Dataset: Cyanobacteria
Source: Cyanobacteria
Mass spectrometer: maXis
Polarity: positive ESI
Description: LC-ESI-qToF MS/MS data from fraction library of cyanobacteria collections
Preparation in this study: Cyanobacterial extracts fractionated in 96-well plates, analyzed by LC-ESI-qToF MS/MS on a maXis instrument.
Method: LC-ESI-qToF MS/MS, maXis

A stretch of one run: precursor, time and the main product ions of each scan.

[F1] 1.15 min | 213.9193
strong (>30%): 116.005 137.001 146.007 176.007
medium (5-30%): 97.995 99.991 107.001 136.956 137.998 139.003 146.057 147.004 147.997 156.015 177.006
weak (<5%): 117.009 120.001 134.974 146.888 147.030 149.943 155.011

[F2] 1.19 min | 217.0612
strong (>30%): 116.005 137.001 146.007
medium (5-30%): 97.995 107.000 107.996 108.993 120.043 125.013 134.957 137.999 138.996 141.007 141.959 146.043 147.006 147.893 148.001 155.008 168.951 176.008 177.007 177.944 178.001 178.946 197.117 215.087

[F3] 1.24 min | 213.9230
strong (>30%): 116.005 137.001 146.007 176.008
medium (5-30%): 97.993 98.994 106.999 107.017 108.001 125.015 138.001 139.000 145.865 145.973 147.006 152.992 157.013 177.002 192.901 198.021

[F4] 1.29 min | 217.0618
strong (>30%): 106.999 116.005 137.001 146.006 176.009
medium (5-30%): 89.978 90.984 97.994 99.989 102.960 107.998 108.997 117.005 134.952 138.000 139.001 140.008 140.823 140.999 147.004 148.013 150.004 159.007 174.952 177.007 178.942 179.003 196.958

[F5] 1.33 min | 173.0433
strong (>30%): 97.994 107.000 116.006 137.001 146.006
medium (5-30%): 98.982 100.936 120.989 125.009 132.004 134.918 136.911 144.986 166.032

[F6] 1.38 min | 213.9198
strong (>30%): 97.994 137.001 146.006 176.009
medium (5-30%): 98.989 107.001 107.998 116.004 117.861 134.974 136.974 137.999 147.007 148.000 177.007 177.158 192.998 198.999 207.201 212.158

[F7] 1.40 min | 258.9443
strong (>30%): 178.946
medium (5-30%): 55.985 101.953 105.915 118.929 134.957 136.954 138.959 147.115 149.948 151.953 164.929 178.841 178.980 179.949 180.938 196.957 198.953 212.997 219.216 219.946 256.262 257.109 257.189
weak (<5%): 133.908 155.105 160.048 180.987

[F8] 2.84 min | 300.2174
strong (>30%): 133.106 162.971 223.944 240.987
medium (5-30%): 140.144 156.063 180.974 196.130 200.085 208.168 209.146 212.092 212.994 220.098 220.970 222.000 223.135 225.111 233.120 235.166 242.986 256.075 257.242 258.249 261.184 281.084 281.148 297.960

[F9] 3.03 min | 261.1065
strong (>30%): 203.144 219.174
medium (5-30%): 107.977 109.099 115.929 133.101 135.118 145.101 155.085 161.136 162.970 164.105 165.987 179.942 180.941 180.996 183.988 185.110 185.939 197.076 217.159 220.182 259.078 259.112 259.184
weak (<5%): 134.981 188.121 259.142

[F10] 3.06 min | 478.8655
strong (>30%): 270.945 272.942
medium (5-30%): 271.948 274.939
weak (<5%): 88.020 154.073 166.795 169.026 173.978 184.923 217.124 221.127 259.058 273.005 273.107 273.945 302.909 319.899 374.104 392.247 393.940 405.058 413.205 433.154 444.749 447.254 459.680 461.662

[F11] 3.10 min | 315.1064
strong (>30%): 101.002 159.078 229.128 237.146 313.176 313.205 315.104
medium (5-30%): 116.060 133.959 137.005 152.949 177.092 198.008 203.061 213.058 230.965 239.158 240.991 242.078 252.936 256.034 258.089 262.211 265.051 286.132 299.174 310.894 312.961

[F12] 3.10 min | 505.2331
strong (>30%): 109.099 140.064 155.083 161.101 172.119 173.095 179.116 205.045 217.121 229.136 231.117 236.163 237.152 240.881 268.164 282.990 317.168 355.175 371.237 388.858 447.284 461.983 467.100 485.209 488.251 488.300 502.264 503.183

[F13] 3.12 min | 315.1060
strong (>30%): 159.080 229.130 237.144
medium (5-30%): 101.004 116.065 124.078 126.137 130.076 150.063 155.090 162.974 193.002 197.988 213.128 220.959 224.959 226.083 230.968 235.121 238.145 240.989 255.077 255.160 268.128 272.937 279.185 298.896 313.178

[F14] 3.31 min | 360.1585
strong (>30%): 237.128 315.174
medium (5-30%): 105.070 167.086 238.130 316.176
weak (<5%): 129.071 159.082 179.084 181.103 192.087 194.110 204.092 207.115 208.086 209.099 209.130 210.143 222.102 317.178

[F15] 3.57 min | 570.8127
strong (>30%): 316.930 318.927
medium (5-30%): 317.932 319.928 334.940 336.936
weak (<5%): 320.923 335.943

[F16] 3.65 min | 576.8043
strong (>30%): 318.926 319.928 320.925
medium (5-30%): 90.018 250.115 275.062 277.089 291.851 298.924 316.929 317.926 320.235 321.922 322.915 325.158 334.938 336.941 337.171 337.939 338.931 403.231 429.683 458.522 519.483 520.092 528.486 573.929 574.927

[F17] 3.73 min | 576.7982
strong (>30%): 317.932 318.927 319.930 320.923 574.925
medium (5-30%): 173.074 181.122 228.119 237.012 285.154 301.171 316.932 321.926 324.222 327.225 336.940 337.931 338.938 342.895 395.887 406.920 458.952 488.257 493.845 506.108 512.197 573.930 575.184

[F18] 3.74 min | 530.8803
strong (>30%): 276.990
medium (5-30%): 277.990 278.986
weak (<5%): 279.984 295.000

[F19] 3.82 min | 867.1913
strong (>30%): 453.167
medium (5-30%): 437.193 454.169 455.170
weak (<5%): 407.196 452.252 456.170 500.853

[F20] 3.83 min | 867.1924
strong (>30%): 453.168 454.171
medium (5-30%): 437.190 455.167
weak (<5%): 407.204 438.199 449.385 456.173 457.250 566.309 775.889

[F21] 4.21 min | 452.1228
strong (>30%): 158.964 160.130 168.993 234.145 235.151 255.024 292.930 296.058 304.893 311.198 319.972 329.823 356.855 365.414 372.198 372.267 376.901 376.993 378.343 383.049 408.854 409.917 413.266 427.286 429.107 449.243 450.244

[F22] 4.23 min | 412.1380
strong (>30%): 360.253 392.279
medium (5-30%): 107.084 123.085 134.107 144.088 145.100 147.948 159.120 160.118 161.135 200.954 205.123 206.128 208.172 212.163 222.145 230.126 237.147 278.878 314.244 316.262 342.241 361.257 362.252 393.284 394.278 409.297

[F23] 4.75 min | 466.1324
strong (>30%): 234.145 235.152
medium (5-30%): 175.986 178.118 180.987 192.178 193.081 229.199 245.034 248.153 253.714 279.838 311.168 347.906 383.024 384.167 388.940 399.868 401.761 404.386 419.170 421.083 431.500 431.814 441.709 449.223 463.855 464.232

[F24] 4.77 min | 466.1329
strong (>30%): 234.146
medium (5-30%): 235.146

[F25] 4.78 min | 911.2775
strong (>30%): 466.233 468.230
medium (5-30%): 234.147 467.236 469.234

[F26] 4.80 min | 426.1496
strong (>30%): 271.110 273.102 288.134
medium (5-30%): 105.067 115.997 121.061 131.017 139.114 142.099 147.119 156.137 157.098 157.140 169.067 175.118 183.095 193.075 198.130 203.111 211.085 217.059 235.136 239.079 241.082 247.083 365.280 374.223 420.859

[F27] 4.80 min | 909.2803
strong (>30%): 466.234 468.231
medium (5-30%): 234.146 467.236 469.234

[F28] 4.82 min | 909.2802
strong (>30%): 466.235 467.237 468.232
medium (5-30%): 469.234
weak (<5%): 234.146

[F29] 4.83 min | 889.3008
strong (>30%): 156.140 271.111 426.240 428.236 444.250 445.251 446.248 447.247
medium (5-30%): 93.070 139.112 159.115 160.119 173.130 202.120 210.188 212.161 214.176 239.079 272.135 273.107 288.139 366.864 427.243 429.248 463.727 466.231 584.011 799.409

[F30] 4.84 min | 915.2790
strong (>30%): 466.233 467.236 468.231 469.233
medium (5-30%): 234.146 470.234
